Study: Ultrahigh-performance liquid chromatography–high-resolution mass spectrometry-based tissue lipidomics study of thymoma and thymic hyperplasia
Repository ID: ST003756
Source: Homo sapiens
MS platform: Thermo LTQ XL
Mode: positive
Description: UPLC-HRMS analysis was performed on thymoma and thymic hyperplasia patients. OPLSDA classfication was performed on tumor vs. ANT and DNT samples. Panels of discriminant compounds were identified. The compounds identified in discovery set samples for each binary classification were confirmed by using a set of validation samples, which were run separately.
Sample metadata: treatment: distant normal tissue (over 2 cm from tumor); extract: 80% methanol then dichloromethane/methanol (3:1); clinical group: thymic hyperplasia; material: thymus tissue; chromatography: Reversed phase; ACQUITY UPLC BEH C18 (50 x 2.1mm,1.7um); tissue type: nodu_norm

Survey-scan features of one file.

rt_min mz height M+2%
11.17 799.637 4.8e3 -
11.19 1080.736 6.4e3 -
11.21 615.493 1.4e4 -
11.23 111.091 6.7e4 -
11.23 159.149 8.8e3 -
11.23 196.809 5.6e3 -
11.23 548.254 5.4e3 -
11.23 610.515 3.8e3 -
11.24 782.565 7.3e3 -
11.24 610.557 4.0e3 -
11.26 530.345 1.8e4 -
11.28 616.497 4.3e3 -
11.28 663.475 3.9e3 -
11.30 631.468 4.9e3 -
11.37 111.091 6.4e4 -
11.37 692.616 4.5e3 -
11.37 664.617 3.9e3 -
11.39 664.559 5.3e3 -
11.39 198.692 3.9e3 -
11.41 641.509 1.5e4 -
11.43 657.483 6.9e3 -
11.43 1123.777 3.8e3 -
11.45 1106.752 1.3e4 25
11.45 689.490 5.9e3 -
11.45 131.117 4.6e3 -
11.45 275.277 3.6e3 -
11.46 704.556 1.1e4 -
11.48 688.606 7.2e3 -
11.48 636.528 4.4e3 -
11.50 754.573 1.9e4 10
11.52 638.558 1.5e4 -
11.52 824.649 6.5e3 -
11.57 780.587 6.7e3 -
11.59 196.814 6.9e3 -
11.59 762.656 4.8e3 -
11.59 112.075 3.8e3 -
11.61 728.557 4.6e4 -
11.63 566.549 1.7e4 -
11.63 759.614 1.2e4 -
11.63 763.627 8.6e3 -
